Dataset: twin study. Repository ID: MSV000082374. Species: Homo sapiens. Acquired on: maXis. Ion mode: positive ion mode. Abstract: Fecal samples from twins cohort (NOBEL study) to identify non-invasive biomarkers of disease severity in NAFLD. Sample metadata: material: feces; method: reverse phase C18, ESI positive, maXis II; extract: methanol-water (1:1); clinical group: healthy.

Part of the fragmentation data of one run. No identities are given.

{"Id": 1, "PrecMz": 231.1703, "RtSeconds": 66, "MZ": [86.0948, 87.0991, 126.0158, 139.0697, 154.8017, 175.1160, 180.1046, 185.1703, 187.1411, 202.0145, 203.1715, 212.0945, 213.9264, 215.1462, 231.1674], "ab": [107, 67, 107, 67, 67, 99, 63, 43, 71, 111, 87, 91, 63, 59, 1000]}

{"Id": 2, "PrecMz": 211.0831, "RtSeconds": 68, "MZ": [79.0539, 81.0699, 84.0794, 85.0630, 112.0492, 125.9901, 129.1023, 139.0398, 160.0447, 166.0643, 179.0294, 186.9732, 193.0878, 193.1169, 195.0960, 196.0592, 205.0022, 205.1473, 211.0839], "ab": [115, 99, 153, 103, 76, 65, 149, 95, 95, 99, 164, 99, 69, 183, 88, 126, 50, 122, 1000]}

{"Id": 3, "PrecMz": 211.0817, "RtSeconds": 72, "MZ": [129.1033, 134.9392, 138.0275, 139.0437, 147.0879, 149.0511, 154.0565, 160.0203, 169.0034, 196.0581, 211.0845], "ab": [68, 41, 34, 63, 66, 39, 141, 102, 56, 56, 1000]}

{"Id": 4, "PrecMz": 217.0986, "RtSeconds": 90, "MZ": [86.0976, 143.1200, 144.0800, 167.9864, 168.0636, 187.1426, 188.1326, 192.9801, 198.0706, 202.1327, 217.1023], "ab": [144, 80, 896, 168, 120, 108, 124, 96, 56, 128, 1000]}

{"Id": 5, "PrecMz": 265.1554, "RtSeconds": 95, "MZ": [84.0827, 111.0237, 118.0823, 120.0790, 129.0556, 132.0884, 132.1053, 135.1176, 146.0680, 160.0950, 176.0383, 185.0360, 196.0275, 199.0979, 219.0152, 220.1513, 239.1039, 239.1520, 263.2396], "ab": [94, 85, 99, 1000, 89, 169, 131, 117, 103, 117, 141, 141, 99, 52, 103, 99, 131, 136, 113]}

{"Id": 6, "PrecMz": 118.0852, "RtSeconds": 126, "MZ": [117.0680, 118.0868, 118.1245], "ab": [113, 1000, 105]}

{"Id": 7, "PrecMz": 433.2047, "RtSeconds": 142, "MZ": [81.0293, 84.0725, 85.0083, 86.0933, 87.1108, 104.0509, 116.0711, 125.0700, 127.0352, 136.0786, 146.0604, 147.0458, 172.1153, 187.1442, 215.1364, 219.1442, 233.1207, 283.1327, 284.1276, 290.1604, 296.1589, 314.1749, 349.2526, 354.1492, 358.1622, 370.1909, 383.8120, 433.2076], "ab": [51, 63, 63, 107, 70, 93, 84, 60, 60, 114, 58, 56, 51, 47, 79, 54, 81, 47, 51, 58, 47, 84, 61, 63, 47, 58, 53, 1000]}

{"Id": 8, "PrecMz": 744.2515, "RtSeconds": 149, "MZ": [86.0932, 111.0533, 116.0546, 116.0697, 117.0707, 130.0813, 173.1046, 195.0930, 198.0849, 201.1297, 205.0989, 212.0860, 215.1378, 229.1572, 236.0767, 246.0806, 288.1173, 298.1422, 305.0522, 321.1668, 339.1195, 354.1310, 408.1712, 447.2207, 528.1166, 541.7906, 579.2610, 694.2327], "ab": [381, 113, 158, 1000, 173, 110, 98, 104, 110, 119, 110, 98, 393, 122, 113, 101, 122, 104, 104, 104, 140, 137, 107, 164, 107, 104, 104, 104]}

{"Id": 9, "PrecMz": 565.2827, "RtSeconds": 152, "MZ": [116.0744, 120.0823, 121.0834, 127.0884, 129.1029, 170.0880, 183.1107, 186.1204, 196.0746, 201.1275, 202.9899, 228.0529, 237.0822, 245.1039, 252.1311, 266.0704, 277.0856, 291.1872, 303.1360, 362.1352, 362.2196, 369.1797, 471.8292, 484.2742, 501.1300, 544.2934, 562.3250, 565.2843], "ab": [37, 69, 35, 22, 35, 34, 25, 30, 24, 26, 24, 44, 32, 35, 22, 25, 23, 23, 27, 25, 25, 23, 28, 28, 24, 25, 33, 1000]}

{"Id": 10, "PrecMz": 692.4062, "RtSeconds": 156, "MZ": [83.0506, 87.0452, 89.0595, 99.0433, 101.0482, 111.0427, 133.0845, 141.1018, 155.0679, 175.0917, 177.1141, 180.0969, 211.0884, 234.1181, 237.1413, 242.8355, 283.1773, 287.1404, 301.1685, 305.1638, 399.2274, 476.1812, 499.2762, 601.2171, 675.3820, 676.3853, 677.3896, 692.4115], "ab": [112, 130, 201, 272, 83, 241, 301, 87, 114, 143, 254, 107, 130, 83, 96, 94, 80, 154, 91, 89, 83, 91, 105, 80, 1000, 355, 105, 654]}

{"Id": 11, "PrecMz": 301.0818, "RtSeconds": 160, "MZ": [78.0320, 80.0480, 106.0285, 107.0315, 124.0388, 125.0409, 229.0604, 232.0582, 285.1227, 301.0831], "ab": [53, 20, 424, 62, 1000, 67, 21, 24, 22, 503]}

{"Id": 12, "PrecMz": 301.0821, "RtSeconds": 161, "MZ": [78.0322, 106.0283, 107.0312, 124.0386, 125.0407, 126.0416, 301.0820], "ab": [38, 390, 28, 1000, 37, 23, 184]}

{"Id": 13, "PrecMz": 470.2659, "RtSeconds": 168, "MZ": [83.0858, 126.0920, 134.0896, 166.0840, 167.0906, 180.1009, 181.1030, 182.0918, 197.1050, 208.1124, 212.1090, 213.1381, 226.1488, 227.1461, 241.1510, 272.1515, 273.1637, 285.1549, 286.1561, 288.1425, 344.1771, 345.0365, 345.1784, 346.1801, 395.2184, 468.2550, 468.3092, 470.2658], "ab": [69, 144, 58, 113, 54, 125, 75, 53, 136, 59, 54, 66, 107, 54, 50, 185, 65, 114, 129, 61, 76, 58, 717, 113, 53, 85, 75, 1000]}

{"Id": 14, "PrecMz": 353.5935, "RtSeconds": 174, "MZ": [78.0335, 80.0483, 106.0278, 107.0309, 124.0387, 125.0412, 229.0597], "ab": [148, 54, 555, 45, 1000, 56, 30]}

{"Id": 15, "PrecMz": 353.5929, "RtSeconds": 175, "MZ": [78.0330, 80.0485, 106.0282, 107.0321, 124.0386, 125.0420, 229.0619, 337.0815], "ab": [98, 21, 640, 43, 1000, 64, 52, 23]}

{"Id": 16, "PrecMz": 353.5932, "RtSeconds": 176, "MZ": [78.0325, 106.0281, 107.0316, 124.0384, 125.0414, 229.0620], "ab": [79, 665, 59, 1000, 64, 54]}

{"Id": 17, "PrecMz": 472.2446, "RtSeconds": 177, "MZ": [83.0826, 120.0786, 126.0896, 162.0900, 166.0847, 180.0996, 182.0957, 211.0907, 212.0975, 213.0992, 213.1439, 214.1098, 227.1164, 269.1292, 275.1360, 286.1306, 287.0913, 287.1379, 288.1395, 302.1399, 311.1403, 330.1321, 345.1384, 347.1628, 348.1570, 412.2268, 454.2337, 472.2434], "ab": [51, 67, 59, 39, 62, 43, 39, 51, 58, 90, 47, 104, 96, 105, 58, 100, 50, 459, 146, 77, 43, 94, 47, 236, 58, 46, 40, 1000]}

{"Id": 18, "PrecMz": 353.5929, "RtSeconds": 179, "MZ": [78.0335, 80.0479, 96.0429, 106.0274, 107.0315, 124.0387, 125.0404], "ab": [160, 39, 33, 629, 60, 1000, 58]}

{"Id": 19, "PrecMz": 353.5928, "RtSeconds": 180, "MZ": [78.0318, 80.0472, 83.0851, 86.0970, 95.0477, 99.0795, 106.0278, 107.0221, 109.0283, 124.0384, 125.0491, 158.0607, 173.1312, 229.0658, 229.1290, 249.0755, 261.1186, 271.0702, 275.0822, 286.1994, 289.1483, 292.2266, 319.2367, 329.1110, 333.2446, 334.1033, 337.1629, 351.1778], "ab": [104, 23, 34, 21, 22, 33, 898, 34, 20, 1000, 42, 23, 23, 25, 24, 28, 23, 25, 26, 21, 30, 28, 28, 21, 27, 27, 21, 50]}

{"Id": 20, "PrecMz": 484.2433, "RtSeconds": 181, "MZ": [155.1032, 156.0326, 170.0929, 180.1049, 193.0865, 198.1109, 211.1197, 212.1296, 214.1392, 225.0992, 227.0567, 227.1849, 239.0961, 270.1948, 271.1432, 290.1578, 297.1331, 299.1404, 303.1753, 331.1669, 358.1579, 359.1607, 359.1955, 360.1666, 361.1540, 414.1856, 482.2261, 484.2460], "ab": [101, 101, 118, 103, 95, 187, 190, 89, 95, 155, 129, 92, 92, 95, 158, 178, 101, 135, 101, 158, 95, 1000, 132, 195, 98, 112, 98, 299]}

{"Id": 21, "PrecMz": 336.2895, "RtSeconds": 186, "MZ": [80.0473, 112.0764, 121.1100, 129.1290, 150.0998, 151.0597, 160.0489, 171.0261, 183.9634, 198.1484, 227.0075, 235.1382, 241.1325, 242.1486, 248.1232, 285.7783, 292.0639, 318.2129, 329.1895, 331.2109, 336.2928], "ab": [194, 90, 81, 48, 84, 66, 66, 66, 39, 78, 93, 69, 57, 36, 69, 39, 63, 57, 48, 57, 1000]}

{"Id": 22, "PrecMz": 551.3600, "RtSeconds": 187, "MZ": [126.0893, 134.0993, 166.0858, 197.1068, 198.1080, 211.1191, 212.1274, 213.1470, 225.1351, 227.1574, 228.1608, 239.1516, 242.1789, 262.0541, 272.1494, 299.1796, 300.1823, 301.1898, 302.1925, 425.2664, 426.2722, 426.3218, 427.2755, 428.2686, 544.0012, 549.2753, 549.3436, 551.3604], "ab": [18, 17, 37, 16, 20, 24, 25, 31, 30, 19, 16, 16, 17, 14, 43, 64, 111, 263, 61, 37, 135, 19, 67, 19, 16, 20, 147, 1000]}

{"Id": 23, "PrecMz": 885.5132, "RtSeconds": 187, "MZ": [126.0889, 224.1328, 225.1353, 271.1398, 283.1449, 317.1895, 325.1541, 343.1654, 344.1693, 350.2224, 376.2026, 377.2111, 378.2130, 390.2208, 450.2320, 468.2549, 508.2351, 509.2573, 510.2622, 511.2612, 517.3222, 635.3422, 636.3461, 760.4272, 761.4330, 762.4268, 883.5199, 885.5131], "ab": [54, 51, 67, 42, 88, 43, 53, 538, 142, 56, 83, 70, 50, 41, 49, 79, 46, 152, 171, 87, 43, 383, 129, 489, 191, 39, 42, 1000]}

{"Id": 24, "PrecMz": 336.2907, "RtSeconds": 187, "MZ": [80.0502, 85.0969, 95.0850, 146.0524, 167.0900, 168.1163, 181.1003, 183.0558, 208.1075, 215.1102, 217.0763, 223.0346, 229.0266, 245.0703, 270.0300, 289.1484, 293.0707, 299.2084, 307.1875, 307.2468, 316.1061, 319.1013, 323.1410, 325.1743, 336.2881], "ab": [144, 109, 194, 95, 204, 75, 55, 164, 154, 95, 85, 124, 109, 95, 129, 109, 109, 144, 70, 139, 109, 75, 114, 114, 1000]}

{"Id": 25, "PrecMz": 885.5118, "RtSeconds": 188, "MZ": [150.0904, 224.1271, 225.1398, 269.1291, 283.1424, 302.1666, 317.1912, 318.1979, 343.1636, 344.1689, 345.1773, 376.1995, 377.2164, 378.2159, 450.2404, 468.2460, 508.2942, 509.2515, 510.2531, 511.2543, 517.3171, 635.3445, 636.3533, 760.4301, 761.4366, 762.4377, 883.5009, 885.5118], "ab": [67, 51, 122, 48, 135, 80, 49, 45, 617, 102, 45, 128, 77, 52, 131, 52, 61, 127, 112, 67, 62, 436, 83, 484, 291, 99, 113, 1000]}

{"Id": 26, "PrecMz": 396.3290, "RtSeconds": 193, "MZ": [121.0972, 127.0957, 135.1179, 140.1194, 143.0600, 143.0886, 150.1188, 152.1445, 157.1032, 161.1365, 164.1502, 165.1520, 176.1389, 183.1107, 229.1914, 230.1535, 231.2142, 253.1928, 273.1655, 304.6687, 343.7558, 350.1420, 368.2983, 379.2607, 382.3116, 383.3040, 394.3058, 396.3278], "ab": [27, 32, 65, 39, 26, 31, 28, 33, 54, 34, 44, 26, 52, 48, 28, 39, 30, 37, 38, 27, 27, 37, 28, 38, 72, 27, 32, 1000]}

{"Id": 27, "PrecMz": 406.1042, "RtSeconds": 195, "MZ": [80.0464, 106.0278, 107.0314, 110.0984, 123.0227, 124.0371, 126.0422, 180.0587, 184.0652, 185.0729, 185.1369, 191.1472, 210.0942, 228.1186, 229.0601, 230.0730, 237.1319, 237.1911, 239.1486, 257.1814, 284.1108, 313.1602, 325.2560, 353.2501, 371.2599, 372.6548, 389.2611, 406.1018], "ab": [53, 1000, 80, 44, 63, 950, 63, 62, 75, 60, 53, 44, 43, 46, 75, 43, 46, 44, 55, 60, 43, 44, 44, 121, 62, 46, 53, 176]}

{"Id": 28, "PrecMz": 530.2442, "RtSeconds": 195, "MZ": [105.0714, 196.0668, 235.0794, 237.0909, 247.0837, 250.0975, 251.0998, 252.1055, 253.1110, 260.0827, 261.1047, 262.0919, 262.1108, 263.0964, 277.1111, 278.1252, 279.1290, 280.1298, 282.9422, 294.1529, 295.1541, 296.1598, 300.1226, 346.0720, 352.1591, 395.2132, 396.2208, 530.2369], "ab": [29, 46, 53, 40, 41, 91, 91, 54, 29, 42, 42, 31, 36, 55, 57, 37, 1000, 196, 32, 166, 84, 34, 29, 31, 34, 621, 74, 134]}

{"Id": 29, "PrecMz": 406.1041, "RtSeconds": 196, "MZ": [78.0144, 78.0332, 106.0276, 109.1007, 110.0642, 123.0400, 124.0059, 124.0377, 125.0429, 133.1051, 139.1114, 157.1023, 160.1265, 163.1480, 182.1069, 193.1228, 225.1642, 229.0577, 265.1377, 271.1133, 271.2071, 277.2043, 305.1945, 313.2039, 318.1552, 353.2486, 363.1861, 406.1060], "ab": [32, 221, 465, 32, 35, 29, 41, 1000, 29, 31, 35, 49, 41, 31, 38, 28, 46, 78, 37, 38, 46, 32, 43, 29, 32, 59, 37, 93]}

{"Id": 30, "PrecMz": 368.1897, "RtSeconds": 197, "MZ": [80.0518, 86.0013, 97.0084, 104.9964, 105.0673, 107.0467, 111.0312, 131.0639, 132.0110, 133.1046, 146.0221, 180.0816, 184.1067, 187.1458, 195.9635, 204.1811, 219.1267, 230.1419, 234.0710, 251.1210, 262.1601, 280.1718, 298.1090, 308.1572, 308.1828, 309.1759, 322.1793, 368.1937], "ab": [116, 96, 93, 120, 89, 89, 100, 100, 795, 120, 108, 81, 81, 189, 85, 120, 116, 93, 81, 108, 112, 127, 81, 116, 116, 120, 440, 1000]}
